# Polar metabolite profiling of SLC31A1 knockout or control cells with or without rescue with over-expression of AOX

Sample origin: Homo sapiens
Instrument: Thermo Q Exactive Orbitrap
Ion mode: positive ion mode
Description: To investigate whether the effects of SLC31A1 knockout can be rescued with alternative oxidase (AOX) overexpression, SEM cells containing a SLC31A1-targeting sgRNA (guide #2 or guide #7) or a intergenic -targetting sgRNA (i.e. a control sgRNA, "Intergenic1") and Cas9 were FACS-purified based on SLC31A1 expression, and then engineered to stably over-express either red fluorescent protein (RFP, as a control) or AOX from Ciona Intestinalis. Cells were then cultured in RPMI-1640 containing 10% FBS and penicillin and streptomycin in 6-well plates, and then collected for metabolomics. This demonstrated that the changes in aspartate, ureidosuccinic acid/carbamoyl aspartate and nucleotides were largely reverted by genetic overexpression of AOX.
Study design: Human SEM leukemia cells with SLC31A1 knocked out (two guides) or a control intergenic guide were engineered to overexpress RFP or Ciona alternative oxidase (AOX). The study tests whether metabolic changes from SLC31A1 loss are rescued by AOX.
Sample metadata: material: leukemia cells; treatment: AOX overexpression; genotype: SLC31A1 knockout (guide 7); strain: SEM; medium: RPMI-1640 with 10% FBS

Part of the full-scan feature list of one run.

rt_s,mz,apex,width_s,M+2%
97,421.316,3.1e5,9,-
97,84.396,3.0e5,15,-
97,87.397,3.0e5,19,-
97,457.303,2.6e5,10,-
97,824.611,2.4e5,18,-
97,89.953,2.3e5,12,-
97,81.392,2.1e5,16,-
97,87.063,1.8e5,9,-
97,291.253,1.8e5,12,-
97,299.161,1.5e5,10,-
97,778.530,1.4e5,13,-
97,702.534,1.4e5,55,-
97,401.205,1.4e5,9,-
97,354.336,1.4e5,12,-
97,764.550,1.4e5,9,-
97,373.174,1.3e5,12,-
97,92.956,1.3e5,15,-
97,90.290,1.3e5,25,-
97,740.554,1.3e5,13,-
97,502.040,1.2e5,22,-
97,89.840,1.2e5,16,-
97,88.288,1.2e5,7,-
97,79.840,1.2e5,6,-
97,81.170,1.2e5,12,-
97,714.538,1.2e5,15,-
97,306.125,1.1e5,28,-
97,728.553,1.1e5,34,-
97,88.512,1.1e5,22,-
97,92.844,9.9e4,9,-
97,818.565,9.0e4,6,-
97,85.842,8.9e4,13,-
97,86.950,8.9e4,18,-
97,818.634,8.5e4,9,-
97,78.615,7.4e4,7,-
97,82.727,7.3e4,12,-
97,409.279,6.8e4,9,-
97,415.210,6.7e4,10,-
98,105.033,4.0e5,7,-
98,720.547,3.7e5,19,-
98,327.007,2.8e5,16,-
98,329.004,2.6e5,21,-
98,78.174,2.6e5,6,-
98,387.192,2.5e5,12,-
98,275.112,2.2e5,9,-
98,308.279,2.2e5,10,-
98,87.734,2.1e5,12,-
98,352.320,1.7e5,19,-
98,78.503,1.6e5,16,-
98,84.283,1.5e5,15,-
98,313.321,1.4e5,10,-
98,826.625,1.3e5,16,-
98,676.448,1.3e5,16,-
98,82.951,1.2e5,25,-
98,449.348,1.1e5,10,-
98,664.525,1.1e5,10,-
98,90.064,9.3e4,19,-
98,305.268,9.3e4,18,-
98,277.237,9.1e4,18,-
98,369.350,7.6e4,7,-
98,752.514,6.8e4,12,-
98,310.110,6.6e4,13,-
98,79.952,6.5e4,7,-
98,87.846,5.8e4,28,-
99,84.507,3.9e5,18,-
99,530.287,2.9e5,12,-
99,294.227,2.4e5,15,-
99,78.285,1.7e5,9,-
99,354.247,1.7e5,7,-
99,650.436,1.6e5,10,-
99,125.000,1.6e5,16,-
99,277.200,1.6e5,21,-
99,728.517,1.4e5,15,-
99,209.117,1.3e5,10,-
99,255.122,1.1e5,12,-
99,159.065,1.0e5,13,-
99,77.038,8.8e4,7,-
99,756.579,8.2e4,19,-
99,482.404,8.2e4,9,-
101,87.623,4.3e5,18,-
101,678.499,3.5e5,15,-
101,293.196,2.7e5,10,-
101,264.159,2.6e5,18,-
101,342.076,2.1e5,12,-
101,184.069,2.0e5,15,-
101,384.294,2.0e5,9,-
101,123.080,1.8e5,43,-
101,729.585,1.7e5,12,-
101,368.263,1.7e5,12,-
101,811.662,1.7e5,42,-
101,279.180,1.5e5,13,-
101,572.332,1.3e5,15,-
101,81.618,1.3e5,24,-
101,195.138,1.3e5,24,-
101,82.955,1.3e5,31,-
101,296.206,1.2e5,9,-
101,237.112,1.2e5,13,-
101,344.073,1.1e5,30,-
101,825.651,1.0e5,43,-
101,90.401,7.3e4,7,-
101,90.514,6.3e4,19,-
